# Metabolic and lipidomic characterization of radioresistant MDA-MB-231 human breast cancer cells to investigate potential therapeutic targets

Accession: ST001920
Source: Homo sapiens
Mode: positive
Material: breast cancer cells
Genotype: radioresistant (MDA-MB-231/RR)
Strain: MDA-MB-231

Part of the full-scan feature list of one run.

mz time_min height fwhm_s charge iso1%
507.6 0.04 4.2e4 5 - -
786.0 0.04 4.2e4 3 - -
1011.3 0.05 1.0e5 4 - -
1012.7 0.05 6.3e4 1 - -
1010.8 0.05 6.8e4 2 - -
800.5 0.05 5.7e4 5 - -
786.6 0.06 6.2e4 5 - -
801.1 0.06 6.1e4 6 - -
1010.3 0.06 3.5e4 3 - -
820.1 0.06 4.1e4 4 - -
1012.2 0.06 9.0e4 2 - -
506.7 0.06 6.9e4 1 - -
760.5 0.07 7.4e4 8 1 66
1010.6 0.07 4.5e4 3 - -
803.0 0.08 9.4e4 11 - -
1013.2 0.08 4.6e4 9 - -
760.7 0.08 6.6e4 2 - -
594.7 0.08 3.6e4 12 - -
732.6 0.08 3.7e4 3 - -
585.3 0.09 4.4e4 3 - -
818.9 0.10 4.5e4 2 - -
1013.2 0.10 4.3e4 6 - -
1012.0 0.12 6.4e4 6 - -
800.3 0.13 4.3e4 2 - -
1010.6 0.13 4.2e4 1 - -
786.2 0.13 4.1e4 1 - -
818.8 0.14 5.1e4 16 - -
732.5 0.14 3.7e4 1 - -
584.7 0.14 3.6e4 1 - -
610.6 0.15 3.5e4 6 - -
800.9 0.16 6.3e4 1 - -
1012.6 0.16 5.8e4 5 - -
800.5 0.16 6.2e4 7 - -
786.9 0.17 7.6e4 3 - -
804.0 0.17 4.6e4 1 - -
611.1 0.17 3.9e4 4 - -
507.6 0.17 3.8e4 10 - -
799.9 0.17 3.5e4 2 - -
1012.3 0.17 8.1e4 7 - -
786.0 0.17 3.8e4 3 - -
760.6 0.18 7.9e4 7 - -
584.7 0.18 3.9e4 6 - -
609.3 0.18 3.4e4 10 - -
800.8 0.18 5.8e4 1 - -
585.3 0.19 4.9e4 2 - -
608.9 0.19 3.7e4 4 - -
760.2 0.19 5.4e4 1 - -
732.5 0.19 4.2e4 4 - -
800.4 0.19 6.6e4 6 - -
1013.2 0.20 4.0e4 10 - -
802.6 0.21 8.8e4 4 - -
585.1 0.21 6.3e4 18 - -
578.3 0.21 4.0e4 9 - -
1013.6 0.21 3.6e4 4 - -
787.8 0.21 5.1e4 2 - -
801.9 0.21 5.7e4 11 - -
786.6 0.22 8.3e4 8 - -
1012.2 0.22 8.2e4 2 - -
1011.9 0.22 5.9e4 1 - -
732.6 0.22 4.5e4 9 - -
761.6 0.22 4.4e4 5 - -
801.4 0.23 6.9e4 14 - -
585.3 0.23 6.0e4 1 - -
787.2 0.23 7.9e4 5 - -
818.9 0.23 5.2e4 7 - -
594.7 0.23 3.5e4 14 - -
804.4 0.23 4.4e4 3 - -
761.3 0.23 5.4e4 10 - -
732.7 0.23 3.6e4 2 - -
800.7 0.24 6.9e4 5 - -
610.6 0.24 4.0e4 18 - -
760.6 0.24 8.6e4 3 - -
803.5 0.24 7.2e4 1 - -
595.1 0.24 3.5e4 5 - -
1011.5 0.25 1.1e5 4 - -
818.3 0.25 3.5e4 1 - -
507.6 0.25 4.4e4 3 - -
802.3 0.25 8.3e4 11 - -
761.6 0.25 4.4e4 1 - -
594.8 0.25 4.4e4 4 1 60
1010.9 0.26 7.3e4 2 - -
1012.5 0.26 7.3e4 2 - -
820.0 0.26 4.0e4 9 - -
800.8 0.27 7.4e4 3 - -
789.0 0.27 3.7e4 7 - -
803.1 0.28 9.7e4 17 - -
761.0 0.28 5.9e4 2 1 59
818.7 0.28 5.1e4 15 1 75
1011.6 0.28 8.9e4 1 - -
758.3 0.29 3.7e4 16 - -
789.1 0.29 3.5e4 7 - -
1011.4 0.29 1.1e5 11 - -
1010.6 0.29 4.9e4 7 - -
507.6 0.29 4.6e4 3 - -
1010.3 0.29 3.7e4 11 - -
820.3 0.29 3.6e4 1 - -
804.5 0.29 4.3e4 4 - -
732.7 0.29 3.7e4 2 - -
802.6 0.30 8.1e4 2 - -
817.1 0.30 3.7e4 11 - -
